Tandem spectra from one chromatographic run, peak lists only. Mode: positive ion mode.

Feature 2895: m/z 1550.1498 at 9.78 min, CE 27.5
184.0740 ... 100
185.0773 ... 5
124.9999 ... 3

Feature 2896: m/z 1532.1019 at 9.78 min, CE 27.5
184.0739 ... 100
185.0774 ... 6
125.0003 ... 3

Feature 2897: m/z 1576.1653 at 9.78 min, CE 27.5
184.0740 ... 100
198.0897 ... 4
146.9820 ... 3
124.9998 ... 3
1510.7345 ... 2

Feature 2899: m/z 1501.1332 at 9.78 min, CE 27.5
184.0739 ... 100
185.0773 ... 6
125.0002 ... 4

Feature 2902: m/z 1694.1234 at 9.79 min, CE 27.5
623.5024 ... 100
184.0739 ... 72
146.9820 ... 69
624.5070 ... 47
747.4971 ... 46
601.5220 ... 26
748.5003 ... 24
806.5678 ... 18
602.5311 ... 16
1648.5270 ... 13
653.2087 ... 13
548.4036 ... 12
462.2929 ... 10
437.5629 ... 10

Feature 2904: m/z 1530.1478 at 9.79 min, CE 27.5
184.0739 ... 100
1494.3245 ... 4
889.9810 ... 3
124.9998 ... 3
316.3382 ... 3
469.9978 ... 3
454.2910 ... 3
146.9821 ... 3
785.1222 ... 3
212.5941 ... 3
384.6594 ... 3
291.6847 ... 3
251.0980 ... 3
112.6579 ... 2

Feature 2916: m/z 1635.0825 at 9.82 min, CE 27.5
385.2747 ... 100
184.0741 ... 70
364.2622 ... 31
386.2787 ... 28
266.2836 ... 14
146.9819 ... 13
1392.6305 ... 13
554.1677 ... 12
414.1266 ... 11
226.8171 ... 10
211.6532 ... 10
351.0849 ... 9
215.9752 ... 9
172.5257 ... 7

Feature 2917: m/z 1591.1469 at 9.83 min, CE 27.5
184.0738 ... 100
623.4988 ... 36
146.9819 ... 32
624.5053 ... 24
748.4985 ... 10
806.5674 ... 10
747.4983 ... 9
602.5272 ... 8
601.5227 ... 7
649.5215 ... 6
611.0537 ... 5
377.8511 ... 5
233.5290 ... 4

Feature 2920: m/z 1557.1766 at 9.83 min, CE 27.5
184.0739 ... 100
185.0774 ... 6
146.9816 ... 4
124.9999 ... 3
754.9950 ... 3
304.4699 ... 2
371.5022 ... 2
304.9343 ... 2

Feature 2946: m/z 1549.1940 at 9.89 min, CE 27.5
184.0740 ... 100
1111.5472 ... 3
1336.6863 ... 3
146.9819 ... 3
365.0256 ... 3
362.6438 ... 2
180.9182 ... 2
237.9781 ... 2
198.0875 ... 2
207.2436 ... 2

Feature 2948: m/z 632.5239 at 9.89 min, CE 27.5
91.9541 ... 100
91.9481 ... 89
247.4061 ... 47
479.0750 ... 45
194.4890 ... 44
73.1898 ... 41
77.5669 ... 39
66.1615 ... 38
59.1602 ... 38
57.8421 ... 35
65.8759 ... 34

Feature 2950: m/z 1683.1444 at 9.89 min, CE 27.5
184.0739 ... 100
146.9810 ... 12
444.2307 ... 12
760.4917 ... 10
646.5450 ... 9
507.3655 ... 9
759.5129 ... 9
506.6483 ... 8
208.1716 ... 7
383.0056 ... 7
225.2146 ... 6
140.8806 ... 5
120.0865 ... 5

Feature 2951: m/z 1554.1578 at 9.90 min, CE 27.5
184.0740 ... 100
623.4969 ... 5
216.9655 ... 3
227.5652 ... 3
206.8897 ... 3
205.2646 ... 3
221.3225 ... 3
146.9814 ... 3
124.9996 ... 3

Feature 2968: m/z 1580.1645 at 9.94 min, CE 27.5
184.0740 ... 100
146.9821 ... 4
124.9998 ... 3

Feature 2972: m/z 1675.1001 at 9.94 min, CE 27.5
627.5353 ... 100
341.3065 ... 84
628.5422 ... 56
184.0737 ... 43
342.3079 ... 23
146.9819 ... 19
586.7486 ... 19
708.9890 ... 19
449.8633 ... 16
203.1803 ... 15
541.3262 ... 15
470.6324 ... 14
263.5247 ... 14
184.3003 ... 13

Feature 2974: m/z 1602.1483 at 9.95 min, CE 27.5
635.5017 ... 100
184.0740 ... 96
623.5039 ... 61
146.9821 ... 48
759.4959 ... 45
820.0154 ... 25
581.4201 ... 23
468.0591 ... 20
331.0489 ... 18
304.6948 ... 17
255.2275 ... 15
165.2045 ... 14
163.5253 ... 14
146.7729 ... 12

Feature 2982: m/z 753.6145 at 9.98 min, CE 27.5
184.0741 ... 100
86.0967 ... 3

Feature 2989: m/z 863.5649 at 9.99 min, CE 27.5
91.9501 ... 100
603.5298 ... 68
146.9823 ... 54
341.3059 ... 52
184.0739 ... 50
123.1176 ... 44
81.0702 ... 35
273.1056 ... 27
95.0861 ... 27
275.8161 ... 26
379.7963 ... 25

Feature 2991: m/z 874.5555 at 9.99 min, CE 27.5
623.5010 ... 100
146.9823 ... 91
86.0968 ... 38
601.5188 ... 33
91.9530 ... 28
747.4931 ... 27
806.5577 ... 24
222.0147 ... 16
184.0735 ... 12
779.5867 ... 11
611.4393 ... 10
779.4531 ... 10
790.3001 ... 9
79.8725 ... 7

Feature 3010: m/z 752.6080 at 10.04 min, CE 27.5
184.0740 ... 100
71.0858 ... 4
57.0704 ... 4
85.1014 ... 3
86.0967 ... 2

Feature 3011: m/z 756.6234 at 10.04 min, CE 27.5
184.0739 ... 100
185.0775 ... 22
186.0786 ... 18
86.0969 ... 4
91.9525 ... 4
167.9808 ... 2
146.9825 ... 2

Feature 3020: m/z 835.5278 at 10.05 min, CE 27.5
184.0740 ... 100
185.0774 ... 12
86.0967 ... 5

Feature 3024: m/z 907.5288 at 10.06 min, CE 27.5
286.9908 ... 100
91.9495 ... 36
907.5178 ... 17
897.9525 ... 11
531.5569 ... 9
328.6751 ... 9
572.7252 ... 9
305.0013 ... 9
103.0031 ... 7

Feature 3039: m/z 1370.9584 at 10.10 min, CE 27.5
551.3304 ... 100
607.3932 ... 97
495.2676 ... 60
663.4559 ... 56
439.2050 ... 7

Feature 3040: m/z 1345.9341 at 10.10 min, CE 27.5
552.3333 ... 100
608.3966 ... 78
496.2708 ... 73
553.3371 ... 63
551.3306 ... 61
495.2671 ... 58
609.3997 ... 56
607.3925 ... 38
664.4594 ... 37
497.2744 ... 36
665.4632 ... 34
554.3426 ... 17
610.4034 ... 17
663.4547 ... 14

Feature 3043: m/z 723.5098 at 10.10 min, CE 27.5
495.2676 ... 100
551.3304 ... 75
607.3931 ... 33
439.2047 ... 15
55.0290 ... 6
663.4560 ... 6
60.0561 ... 3
57.0699 ... 2

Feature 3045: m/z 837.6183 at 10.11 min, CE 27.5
184.0740 ... 100
185.0777 ... 16
186.0787 ... 5
86.0969 ... 5

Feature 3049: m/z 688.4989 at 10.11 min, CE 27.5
688.5087 ... 100
91.9490 ... 9
184.0740 ... 7
352.2346 ... 6
468.0028 ... 6
197.9771 ... 6
202.8751 ... 5
85.1001 ... 5
71.0439 ... 5
266.9405 ... 5

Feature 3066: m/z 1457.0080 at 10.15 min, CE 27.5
146.9823 ... 100
184.0738 ... 97
611.5012 ... 63
612.5044 ... 47
735.4908 ... 32
736.5011 ... 29
794.5716 ... 29
589.5173 ... 20
590.5208 ... 15
795.5726 ... 13
176.8321 ... 9
465.2417 ... 8
185.0773 ... 8
513.0504 ... 8

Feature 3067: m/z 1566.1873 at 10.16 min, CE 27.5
184.0739 ... 100
146.9822 ... 14
611.5015 ... 13
612.5070 ... 8
794.5761 ... 5
185.0776 ... 4
735.4970 ... 4
795.5807 ... 4
198.0896 ... 3
736.5042 ... 2
757.5211 ... 2
589.5236 ... 2
124.9998 ... 2
786.4309 ... 2

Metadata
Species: Mus musculus
Acquired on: Thermo Q Exactive Orbitrap
Run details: material: blood plasma; treatment: dimethyl fumarate; medium: control diet; diet: ctrl; chromatography: Reversed phase; Thermo Acclaim C30 (150 x 2.1mm,3um); sample source: Plasma
Study: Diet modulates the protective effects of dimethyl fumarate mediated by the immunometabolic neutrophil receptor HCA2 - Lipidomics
